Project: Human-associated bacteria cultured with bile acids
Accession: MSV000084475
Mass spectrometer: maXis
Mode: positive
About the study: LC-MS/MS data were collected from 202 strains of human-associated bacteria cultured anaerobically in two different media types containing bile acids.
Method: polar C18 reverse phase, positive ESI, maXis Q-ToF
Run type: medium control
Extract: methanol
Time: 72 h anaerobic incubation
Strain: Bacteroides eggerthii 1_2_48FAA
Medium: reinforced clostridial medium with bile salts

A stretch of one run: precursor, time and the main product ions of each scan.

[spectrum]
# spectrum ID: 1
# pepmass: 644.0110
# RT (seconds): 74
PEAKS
147.1092;12
156.0863;12
163.0701;14
173.1323;13
181.0927;13
230.0759;12
310.1261;44
357.0364;13
373.1706;13
384.2112;13
415.1552;12
444.2093;17
472.7047;15
487.2155;100
510.2255;12
523.1825;12
631.3073;15
644.0135;52

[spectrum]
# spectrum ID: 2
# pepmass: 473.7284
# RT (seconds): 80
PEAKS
86.0965;52
102.0563;33
129.1022;86
130.0527;30
143.1167;100
145.0982;26
177.0866;65
183.1478;51
211.1045;27
227.1030;37
231.0976;26
244.0922;46
244.1294;69
245.1321;25
299.1674;37
311.1288;26
388.6721;63
472.2266;30

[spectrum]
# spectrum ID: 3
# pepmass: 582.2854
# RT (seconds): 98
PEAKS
127.0877;24
129.1045;20
155.0834;15
187.1111;26
209.9891;14
244.1263;15
268.1320;22
322.1838;16
339.1707;30
357.0539;14
357.1796;46
358.1849;17
398.1946;13
415.1770;20
432.1129;13
454.2328;100
455.2409;34
582.2899;26

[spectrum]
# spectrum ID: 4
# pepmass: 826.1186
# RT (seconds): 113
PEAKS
146.0572;4
188.0707;50
189.0754;4
203.0503;2
205.0966;19
206.1016;3
540.0136;3
622.0286;100
623.0336;16

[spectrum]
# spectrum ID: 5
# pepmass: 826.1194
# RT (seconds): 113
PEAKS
188.0714;36
189.0724;4
205.0969;14
206.1014;4
540.0067;3
622.0289;100
623.0334;12

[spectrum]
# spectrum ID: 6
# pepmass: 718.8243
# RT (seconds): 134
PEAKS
86.0590;15
143.0814;5
171.0774;8
242.1158;5
244.1326;23
299.1364;7
300.1188;15
414.1993;8
425.2203;7
511.2486;13
533.2325;6
654.7983;100
655.2971;42
655.7989;20
681.3148;7
682.3203;5
715.8340;5
718.8248;36

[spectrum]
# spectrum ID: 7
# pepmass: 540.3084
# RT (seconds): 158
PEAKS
86.0958;21
155.1178;13
169.1332;6
183.1126;11
183.1490;5
195.1149;5
199.1066;5
200.1390;69
201.1417;5
215.1385;100
216.1409;15
228.1354;13
308.1971;13
316.1863;6
391.2304;8
409.2464;10
502.2563;5
537.3029;9

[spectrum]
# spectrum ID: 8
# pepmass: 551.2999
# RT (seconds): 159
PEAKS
86.0962;14
129.1017;6
141.1022;7
155.1160;5
183.1141;8
183.1481;5
200.1388;45
201.1452;7
215.1382;6
228.1342;13
229.1537;61
230.1598;7
325.1872;5
326.2066;100
327.2086;18
389.2118;7
437.7343;22
438.2369;12

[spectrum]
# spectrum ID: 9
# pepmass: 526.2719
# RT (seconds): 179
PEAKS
169.1318;14
171.1505;10
182.1172;8
197.1297;11
198.1154;7
229.1543;100
234.1325;11
245.1284;15
286.1765;14
314.1547;9
341.1545;15
343.1650;22
353.1491;12
361.1793;27
371.1588;9
384.2349;8
399.2011;19
425.2094;12

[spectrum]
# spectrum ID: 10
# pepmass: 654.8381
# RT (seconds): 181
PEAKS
84.0798;31
86.0975;33
211.1459;35
230.1604;33
249.1602;94
257.1546;37
277.1588;47
297.1785;84
307.1662;33
315.1922;42
325.1718;34
427.2763;35
454.2313;38
474.7458;100
475.2489;64
527.2571;32
573.2869;37
613.3260;48

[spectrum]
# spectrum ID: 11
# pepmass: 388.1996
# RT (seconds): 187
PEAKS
98.0647;17
118.0852;17
171.1476;100
172.1575;27
199.1408;28
294.1144;17
297.1383;24
318.1098;37
320.1436;30
325.1415;16
337.1542;17
346.6771;30
361.6659;49
362.1611;19
368.6707;61
369.6688;40
370.1402;15
370.1897;20

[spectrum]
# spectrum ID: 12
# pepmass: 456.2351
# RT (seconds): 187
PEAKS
84.0449;8
118.0907;5
119.0471;8
127.0382;6
136.0753;100
137.0769;11
183.1524;5
195.0726;6
217.1320;6
229.1514;8
235.1442;52
267.1554;5
292.1291;10
383.2318;8
405.2095;15
421.1851;8
430.5230;6
439.1956;10

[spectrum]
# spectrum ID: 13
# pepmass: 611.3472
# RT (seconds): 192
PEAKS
84.0454;4
86.0966;14
101.0686;5
129.1020;4
169.1333;12
197.1293;12
229.1562;5
245.1127;100
246.1165;7
296.2003;12
297.1969;7
342.1798;10
358.2131;4
395.2601;13
455.2675;12
492.3209;4
583.3279;10
584.3289;6

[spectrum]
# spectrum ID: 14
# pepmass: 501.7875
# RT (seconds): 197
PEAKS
86.0953;30
136.0767;38
155.0826;20
185.1666;52
213.1610;22
217.1344;34
229.1541;100
245.1313;29
261.1214;11
262.1206;13
263.1393;13
286.1740;46
342.1789;12
383.2328;20
384.2285;18
399.2028;24
400.2030;10
473.2727;11

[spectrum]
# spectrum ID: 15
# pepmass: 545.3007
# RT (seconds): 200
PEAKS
86.0982;21
120.0828;21
129.0995;20
136.0764;17
155.0844;17
173.1296;100
201.1248;67
202.1291;17
211.1085;15
217.1320;30
229.1528;95
233.1323;17
245.1265;21
261.1230;20
287.1764;14
300.1942;21
383.2298;58
399.1996;15

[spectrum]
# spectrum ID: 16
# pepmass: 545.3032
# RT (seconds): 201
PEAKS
133.0640;23
136.0766;17
155.0780;35
173.1257;73
174.1324;24
201.1218;46
217.1337;25
229.1536;100
230.1597;20
244.1027;17
286.1771;19
287.1840;18
333.0656;50
383.2283;55
384.2390;18
399.2039;20
429.1819;16
453.2162;16

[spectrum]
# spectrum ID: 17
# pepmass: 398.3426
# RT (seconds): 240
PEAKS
115.9628;8
129.1030;11
131.9738;9
140.9169;8
196.0141;8
206.9179;8
244.9010;12
253.0681;14
278.9052;9
294.0852;8
306.9004;9
321.0182;9
322.9880;8
333.0216;11
343.1642;8
380.0806;10
380.4704;11
398.3404;100

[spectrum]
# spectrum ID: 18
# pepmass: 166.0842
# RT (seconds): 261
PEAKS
84.9596;100
91.0555;6
96.9954;4
102.9676;5
103.0539;12
107.0503;6
108.0754;4
120.0820;16
121.0815;6
122.0493;6
124.0853;7
134.0994;7
143.9990;8
156.9555;5
162.0056;5
164.1050;5

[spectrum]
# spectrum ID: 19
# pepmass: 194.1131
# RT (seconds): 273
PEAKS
76.9363;6
84.9300;5
84.9576;9
90.9047;5
98.0600;5
98.9755;7
103.0580;7
107.0480;73
107.0864;11
122.0181;8
122.0631;5
128.9936;6
132.9288;5
135.0444;100
136.0461;12
154.0705;4
162.0711;3
175.0311;7

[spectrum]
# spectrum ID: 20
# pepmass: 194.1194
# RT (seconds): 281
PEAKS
84.9592;14
98.0573;8
106.0625;5
107.0490;85
109.0612;5
122.9643;6
126.9991;7
133.0641;7
135.0443;100
136.0372;6
136.0531;15
136.9200;8
136.9490;6
153.1388;8
154.0710;9

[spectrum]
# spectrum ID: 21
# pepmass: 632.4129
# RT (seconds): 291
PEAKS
245.1512;3
337.2520;4
355.2631;100
356.2668;27
357.2752;4
373.2729;18
374.2741;7
410.2573;2
419.2641;3
429.2363;4
431.2784;19
432.2825;6
447.2425;15
448.2423;4
465.2526;25
466.2596;8
483.2636;7
484.2703;2

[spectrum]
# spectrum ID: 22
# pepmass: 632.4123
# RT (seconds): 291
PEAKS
245.1523;4
337.2532;3
355.2633;100
356.2660;24
357.2757;3
373.2742;16
374.2785;4
401.2497;3
410.7562;2
428.2732;2
431.2781;16
432.2806;4
437.2737;3
447.2436;16
448.2419;3
465.2534;27
466.2560;7
483.2623;6

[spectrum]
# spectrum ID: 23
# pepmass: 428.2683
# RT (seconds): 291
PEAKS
133.1006;3
147.1170;2
159.1164;3
161.1317;2
199.1488;5
213.1650;4
227.1428;2
227.1814;4
245.1528;6
247.1692;4
254.2029;2
319.2407;3
337.2574;4
355.2639;100
356.2657;34
357.2722;4
373.2728;5
411.2215;6

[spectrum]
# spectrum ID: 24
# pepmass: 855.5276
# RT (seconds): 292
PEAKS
120.0794;7
136.0772;5
355.2646;8
431.2701;18
432.2877;14
447.2446;42
448.2544;6
453.2611;38
465.2516;38
466.2504;23
469.2447;5
471.2706;5
483.2616;15
484.2606;6
597.3671;6
651.3828;8
652.3934;7
855.5301;100

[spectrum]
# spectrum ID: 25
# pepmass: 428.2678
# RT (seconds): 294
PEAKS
147.1161;2
159.1201;3
199.1491;4
209.1314;3
213.1643;3
227.1421;3
227.1772;2
245.1533;4
247.1679;3
337.2525;4
355.2632;100
356.2656;30
357.2683;4
373.2754;4
393.2092;2
411.2219;6

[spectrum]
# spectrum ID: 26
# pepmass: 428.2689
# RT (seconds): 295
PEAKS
145.1004;3
159.1167;3
161.1301;3
201.1624;3
213.1643;4
215.1775;3
227.1437;3
245.1521;7
247.1702;4
261.1842;3
319.2421;3
337.2544;4
355.2630;100
356.2658;35
357.2687;3
373.2739;10
374.2765;3
411.2180;6

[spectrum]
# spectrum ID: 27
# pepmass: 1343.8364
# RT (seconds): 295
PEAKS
431.2774;29
432.2797;8
449.2878;3
839.5635;100
840.5676;47
841.5698;11

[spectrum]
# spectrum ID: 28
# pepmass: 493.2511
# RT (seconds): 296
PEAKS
349.1570;6
355.2603;8
411.2136;12
412.2197;8
417.2350;7
429.2271;16
430.2418;7
431.2736;45
432.2864;12
447.2391;76
448.2465;19
449.2422;6
449.2824;9
456.2446;10
456.7630;10
465.2512;100
466.2516;16
483.2650;22

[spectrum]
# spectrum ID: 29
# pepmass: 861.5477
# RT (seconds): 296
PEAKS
337.2406;4
355.2641;13
406.8632;4
417.2311;4
431.2720;12
432.2796;10
433.2912;6
435.2415;9
448.2400;6
449.2883;4
451.2530;6
453.2612;100
454.2552;24
455.2654;5
465.2413;4
471.2722;9
723.3581;5
765.1257;6

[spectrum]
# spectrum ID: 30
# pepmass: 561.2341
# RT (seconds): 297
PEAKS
120.0826;11
171.1188;13
252.9670;14
427.1882;11
429.2292;11
431.2779;24
445.1970;12
454.2633;12
456.2378;13
465.2596;19
466.2446;11
466.2680;13
477.7273;12
483.2667;13
487.2239;15
515.1722;12
515.2307;100
516.2343;33

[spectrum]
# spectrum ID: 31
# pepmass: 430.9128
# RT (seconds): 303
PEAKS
90.9749;100
97.0387;41
107.1360;23
114.0625;41
157.0206;39
158.9636;67
163.0055;45
192.9795;45
226.9547;31
229.1496;33
248.9074;26
291.1030;27
318.1645;31
355.0440;42
366.8073;36
369.1570;29
374.9670;57
429.2647;51

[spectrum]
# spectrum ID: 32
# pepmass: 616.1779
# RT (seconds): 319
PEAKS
159.0898;22
188.0040;25
197.0456;26
200.9511;22
219.1115;28
333.9496;23
354.8936;28
446.9685;53
455.9850;21
469.0076;27
477.9981;28
540.0083;81
557.1650;26
558.0835;24
560.8006;23
570.8371;26
609.1645;21
616.1755;100

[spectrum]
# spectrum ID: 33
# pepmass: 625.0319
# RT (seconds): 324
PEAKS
393.9698;3
415.9707;2
455.9848;3
475.9916;3
477.9875;4
540.0054;12
558.0197;5
622.0287;100
623.0281;18

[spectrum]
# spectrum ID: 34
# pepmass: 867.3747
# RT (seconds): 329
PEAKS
90.9766;23
128.9504;13
212.1382;8
226.9482;12
323.1807;7
370.9441;9
426.7506;9
453.1665;100
454.1726;37
455.1738;12
456.1753;11
525.7509;7
529.8329;8
541.0416;11
621.7509;9
640.2280;9
667.1414;8
703.7851;9

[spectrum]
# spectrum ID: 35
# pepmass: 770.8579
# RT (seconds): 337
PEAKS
192.9276;8
238.9331;7
252.9198;8
257.9123;7
289.9352;11
434.8651;9
437.1915;100
438.1970;26
478.8773;7
480.0476;8
492.8095;7
522.7402;8
526.9066;9
605.9536;7
626.7466;7
626.9570;9
654.3351;7
744.7679;7

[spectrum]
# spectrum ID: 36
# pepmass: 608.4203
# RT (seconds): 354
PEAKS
215.1777;3
261.1859;5
321.2558;4
339.2684;5
357.2787;100
358.2805;30
359.2868;4
403.2723;3
412.2711;5
412.7758;4
413.2339;4
421.2794;4
431.2470;15
432.2507;6
449.2584;20
450.2586;6
467.2693;12
608.4250;3

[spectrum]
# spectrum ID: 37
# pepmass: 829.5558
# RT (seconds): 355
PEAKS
415.2837;4
416.2899;3
437.1933;25
437.2631;100
438.1939;5
438.2656;28
455.2787;4
825.5347;3
829.5681;6

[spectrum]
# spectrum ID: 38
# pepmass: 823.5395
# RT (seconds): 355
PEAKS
227.1010;7
415.2800;19
431.2525;49
432.2392;6
432.2659;6
437.1903;20
437.2658;95
449.2612;43
450.2651;16
452.2569;8
467.2697;22
505.2595;6
601.3742;6
609.3773;8
619.4150;6
627.8919;13
628.3944;6
823.5425;100

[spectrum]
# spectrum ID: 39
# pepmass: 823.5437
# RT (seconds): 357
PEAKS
370.2627;4
415.2847;13
416.2805;6
427.2512;5
431.2430;15
437.1963;8
437.2653;29
449.2565;5
450.2534;5
467.2589;4
610.3953;6
627.3972;29
627.9010;21
628.3789;4
628.8981;6
629.8994;5
633.4100;6
823.5413;100

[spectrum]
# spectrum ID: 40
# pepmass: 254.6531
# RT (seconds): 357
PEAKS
93.0688;12
95.0859;31
107.0866;20
119.0866;12
147.1145;21
149.1353;15
157.0748;19
159.0732;21
163.0715;14
170.0752;21
177.0834;13
184.0951;12
206.1069;13
216.1284;31
225.1320;100
235.1012;13
239.0989;16
253.1082;17

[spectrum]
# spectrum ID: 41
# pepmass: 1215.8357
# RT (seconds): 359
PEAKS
431.2603;2
437.2644;31
438.2689;5
449.2592;2
627.3896;4
823.5390;100
824.5435;49
825.5461;11
826.5474;3
827.5399;2
829.5568;42
830.5615;13

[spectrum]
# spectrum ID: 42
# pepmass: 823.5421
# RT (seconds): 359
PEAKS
145.0013;7
241.9957;6
300.1190;6
383.3206;9
431.2002;7
431.2481;47
432.2486;34
433.2374;7
437.1939;11
437.2692;100
438.2632;17
449.2608;53
467.2655;27
468.2689;13
627.3901;14
627.9019;8
629.4080;6
823.5384;94

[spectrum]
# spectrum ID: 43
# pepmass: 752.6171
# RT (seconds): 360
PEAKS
129.1017;9
172.0951;5
203.1780;5
257.2246;5
357.2915;9
358.2678;3
360.3228;57
361.3280;27
366.1989;5
415.2809;100
416.2847;52
417.2810;7
433.2932;34
437.2630;3
468.2720;3
475.2637;6
563.2002;6
663.3196;3

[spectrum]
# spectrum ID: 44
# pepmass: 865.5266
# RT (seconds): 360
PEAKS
80.9457;16
175.1134;4
344.2072;5
415.2851;4
437.2615;43
463.0521;10
467.2717;12
473.2428;100
474.2410;20
475.2381;51
476.2701;5
505.2458;5
519.2784;5
574.2274;5
642.3284;5
739.3178;6
821.9346;5
824.5443;5

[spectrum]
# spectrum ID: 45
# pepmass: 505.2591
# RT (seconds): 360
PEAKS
153.0243;8
199.0694;12
220.9342;9
415.2687;16
431.2448;16
433.2754;8
434.2299;8
437.1560;9
437.2665;100
438.2687;22
439.2206;10
439.2587;13
440.2123;7
449.2538;25
449.2924;12
450.2424;11
454.2084;8
467.2752;15

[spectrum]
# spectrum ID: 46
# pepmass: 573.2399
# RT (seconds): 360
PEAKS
90.9758;7
181.0879;5
199.0170;5
281.1616;7
290.1161;6
321.1474;6
413.2379;10
433.2691;6
435.2453;6
437.1659;6
437.2625;100
438.2691;10
449.2585;6
469.2705;8
489.7072;7
505.2319;13
520.2560;6
571.2960;9

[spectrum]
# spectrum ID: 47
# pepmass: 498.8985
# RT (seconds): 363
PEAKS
107.9686;15
128.9539;14
131.0832;10
158.9629;47
184.0720;19
226.9554;15
265.1573;11
298.8660;9
422.2176;13
433.2829;15
435.2071;12
437.2644;100
438.2675;33
453.2426;8
460.1821;12
460.8003;12
469.2865;8
497.2163;26

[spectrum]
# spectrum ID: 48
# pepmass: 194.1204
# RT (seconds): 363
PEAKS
93.0686;5
106.0730;6
107.0478;50
107.0679;10
108.0525;23
118.0630;6
135.0445;100
136.0424;9
137.0709;8
151.1118;10
166.0875;5
176.0276;6
194.1181;7

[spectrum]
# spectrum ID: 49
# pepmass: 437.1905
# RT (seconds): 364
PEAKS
83.0618;13
97.9626;9
98.0598;9
159.1161;12
192.1805;15
223.1688;12
248.8686;13
270.9011;6
282.0484;13
301.9030;8
344.8823;8
357.2799;16
396.2306;13
437.1954;100

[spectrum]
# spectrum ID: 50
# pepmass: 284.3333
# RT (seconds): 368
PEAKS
76.9320;7
79.0532;10
124.0183;9
152.9541;15
245.1487;8
269.3022;5
284.3300;100

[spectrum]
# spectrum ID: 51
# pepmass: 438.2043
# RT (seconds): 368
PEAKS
105.0665;61
128.9533;100
141.9838;62
142.9409;56
168.9348;59
225.0804;62
230.1294;55
262.8638;56
264.9304;44
322.1505;61
333.2226;39
357.2849;92
423.3190;61

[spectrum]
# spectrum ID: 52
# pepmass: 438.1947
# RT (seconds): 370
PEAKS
81.0680;57
83.0093;47
115.0928;46
128.9519;37
186.0121;36
186.9016;42
192.9381;37
194.9773;50
211.1388;43
219.0647;42
221.1183;39
226.9559;58
236.9222;34
372.8254;60
378.8979;49
397.2660;34
436.1698;39
438.1965;100

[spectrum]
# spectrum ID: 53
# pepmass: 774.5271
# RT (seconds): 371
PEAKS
226.9529;28
233.0759;9
279.0448;7
330.9080;7
348.2011;7
352.9021;8
362.9212;7
390.9387;7
436.8666;10
437.1922;100
438.1971;18
439.2097;9
478.9289;7
500.8415;7
505.2536;17
510.8337;8
568.9713;7
734.2162;7

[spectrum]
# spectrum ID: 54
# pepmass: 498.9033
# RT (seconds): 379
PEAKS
80.9476;4
83.0608;12
86.0961;3
90.9761;100
128.9544;6
158.9634;24
184.0720;8
184.8888;8
209.0142;2
226.9525;7
250.0181;2
354.1861;2
453.2605;4
477.8242;2

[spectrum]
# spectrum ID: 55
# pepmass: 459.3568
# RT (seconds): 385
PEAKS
99.0020;14
184.8927;7
223.0697;9
225.9186;7
262.1823;8
285.1350;12
326.8273;10
457.0638;8
457.3192;6
459.3597;100

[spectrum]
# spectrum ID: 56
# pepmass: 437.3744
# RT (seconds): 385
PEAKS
81.0706;100
85.0652;70
93.0732;43
105.0688;38
145.1004;48
149.0601;43
151.1496;38
158.9758;39
184.8855;88
220.1705;58
228.0861;38
265.1490;55
359.3414;45
367.2993;41
367.3340;43
385.3076;80
386.3106;39
434.2825;40

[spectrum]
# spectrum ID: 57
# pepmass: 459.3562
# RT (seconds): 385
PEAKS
79.0563;6
123.0918;7
164.9360;10
177.0884;8
184.8894;26
215.1268;6
225.0382;8
230.0901;7
231.0040;11
299.0383;6
325.0358;6
373.2091;11
422.7992;6
438.2065;7
457.1496;7
459.3545;100

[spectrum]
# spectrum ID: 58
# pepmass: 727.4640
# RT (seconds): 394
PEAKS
140.0649;9
174.9460;7
216.9187;11
220.1436;12
252.8764;8
253.8701;10
320.8735;12
337.9447;9
345.2126;9
345.8291;8
388.8461;19
389.8416;8
394.9253;8
532.0245;8
705.4729;7
718.7736;9
722.9178;8
727.4587;100

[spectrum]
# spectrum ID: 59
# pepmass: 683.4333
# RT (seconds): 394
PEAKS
120.0679;11
158.9649;21
184.8849;8
200.9649;9
233.1290;7
342.6732;10
342.9892;8
347.0793;9
349.1683;8
355.0646;12
394.9087;15
410.8717;7
425.3876;8
497.1607;8
612.9885;9
657.1755;12
681.0547;8
683.4376;100

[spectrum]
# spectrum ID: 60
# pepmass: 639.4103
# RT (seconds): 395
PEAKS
80.0521;7
89.0598;10
128.9525;14
195.0005;7
199.1053;7
200.9445;11
244.1257;7
288.1547;10
298.2765;9
301.1375;9
310.9206;7
335.1853;9
394.2174;7
394.8954;8
458.8934;7
484.4556;8
606.8820;8
639.4077;100

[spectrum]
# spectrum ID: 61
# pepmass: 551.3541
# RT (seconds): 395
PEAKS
158.9647;8
179.0592;11
209.1983;9
226.9529;7
237.1096;5
254.8759;4
255.0567;8
284.9291;4
298.3562;14
375.2950;6
377.2444;8
465.2413;13
479.2337;6
517.3378;8
535.2271;6
549.3339;5
549.3826;4
551.3556;100

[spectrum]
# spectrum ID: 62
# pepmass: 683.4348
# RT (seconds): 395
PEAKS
90.9744;6
223.0639;6
230.9666;6
242.9384;6
329.1422;10
352.9360;9
357.1437;5
387.0038;6
498.9193;5
520.7366;6
530.8840;6
545.1981;11
555.7529;6
559.3604;6
592.2906;6
666.8802;5
680.3367;7
683.4300;100

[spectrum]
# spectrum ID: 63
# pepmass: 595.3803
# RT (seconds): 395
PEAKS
90.9778;9
95.0867;5
120.9876;5
155.0647;5
161.1296;6
184.8912;13
200.9570;7
216.9414;8
226.9526;7
252.8811;19
311.2914;10
321.8702;8
332.1804;5
354.3107;5
394.8885;5
551.2701;6
577.8496;6
595.3821;100

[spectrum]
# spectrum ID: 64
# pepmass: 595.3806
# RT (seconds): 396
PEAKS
128.9620;8
162.9406;6
184.8874;15
185.8902;11
200.9520;21
213.0517;9
252.8765;47
262.8640;6
282.9586;7
305.1465;6
310.9288;10
320.8621;12
322.8716;12
349.2000;8
380.2493;9
420.9227;9
432.1974;7
595.3820;100

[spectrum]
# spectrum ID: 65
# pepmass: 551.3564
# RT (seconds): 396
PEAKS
90.9767;9
111.0799;7
185.2351;7
226.9543;7
249.1107;7
256.1657;9
281.9930;8
282.0489;7
287.1448;7
293.1242;10
301.1319;8
325.1620;8
367.1754;9
467.2665;8
486.0370;7
529.4688;8
531.3598;7
551.3529;100

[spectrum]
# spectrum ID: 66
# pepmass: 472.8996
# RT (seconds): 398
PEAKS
90.9713;12
109.1008;11
134.0156;8
135.0016;13
155.9628;11
200.9501;100
202.9511;8
226.9524;17
228.2345;7
268.9589;7
284.8302;8
317.2873;6
338.0352;11
338.1534;11
429.1824;7
469.9457;14
471.3188;7

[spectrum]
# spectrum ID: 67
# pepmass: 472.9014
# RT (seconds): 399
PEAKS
90.9754;14
129.9557;7
141.1295;7
142.9377;6
191.1752;7
200.9508;100
201.9555;6
244.2285;7
260.0354;9
266.8663;5
294.2780;5
336.0444;6
347.1552;9
386.1710;6
417.2573;6
445.2905;6
470.3452;5
471.3117;14

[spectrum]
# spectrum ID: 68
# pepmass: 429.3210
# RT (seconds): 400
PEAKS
90.9763;100
158.9647;36
159.9743;7
164.9199;4
182.8934;4
185.1352;5
214.9944;9
226.9588;12
245.1469;7
387.2888;4
427.1919;4
427.4777;4
429.3167;32

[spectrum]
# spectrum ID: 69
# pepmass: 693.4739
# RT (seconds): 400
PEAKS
80.9490;9
90.9752;13
158.9615;18
201.9580;10
226.9496;17
240.9607;9
264.9287;16
266.1747;13
296.1320;11
360.3245;23
361.3160;12
444.8754;10
492.8607;10
604.2468;14
676.5173;15
689.5585;11
691.5220;15
693.4793;100

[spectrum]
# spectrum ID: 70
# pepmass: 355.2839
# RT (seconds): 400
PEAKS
78.9836;11
103.0212;10
105.0730;7
113.0393;11
119.0866;10
130.1617;6
137.0646;6
149.0651;5
159.0132;5
175.1508;5
216.1733;5
221.1504;8
265.2033;7
288.1543;5
315.2672;6
341.2019;6
353.1571;5
355.2813;100

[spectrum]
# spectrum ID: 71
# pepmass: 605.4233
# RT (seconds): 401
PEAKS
90.9769;8
128.9542;6
158.9646;9
200.9520;100
226.9503;13
242.9459;5
262.8618;5
264.9242;9
267.1558;4
330.8798;5
351.1461;5
352.8479;5
353.8348;5
371.1664;6
392.8202;5
405.2044;8
603.4543;4
605.4228;53

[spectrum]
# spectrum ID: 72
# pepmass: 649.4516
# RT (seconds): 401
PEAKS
148.9337;6
158.9615;8
174.9479;6
200.9517;6
227.1303;7
237.0033;6
242.9478;8
309.2138;9
311.1314;7
311.2498;9
350.2341;6
397.2715;9
422.3238;8
437.2185;11
500.8868;6
532.1325;6
612.5961;8
649.4507;100

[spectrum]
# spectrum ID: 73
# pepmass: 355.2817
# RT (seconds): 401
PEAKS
78.9824;7
81.0013;7
82.9463;9
109.0310;8
119.0531;7
123.1161;6
135.0466;8
145.0958;8
175.1385;6
184.8904;12
200.1779;7
215.1725;8
226.9385;9
230.1892;7
259.1280;7
273.1917;8
297.2680;7
355.2812;100

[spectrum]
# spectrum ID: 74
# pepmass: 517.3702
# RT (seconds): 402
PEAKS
83.0905;8
106.9662;7
128.9562;14
158.9671;5
176.0248;5
182.8959;7
193.1924;6
202.9029;5
224.8824;6
270.2468;7
317.2520;5
319.2163;4
333.2641;4
385.0966;4
385.1900;6
515.0046;5
515.3466;4
517.3732;100
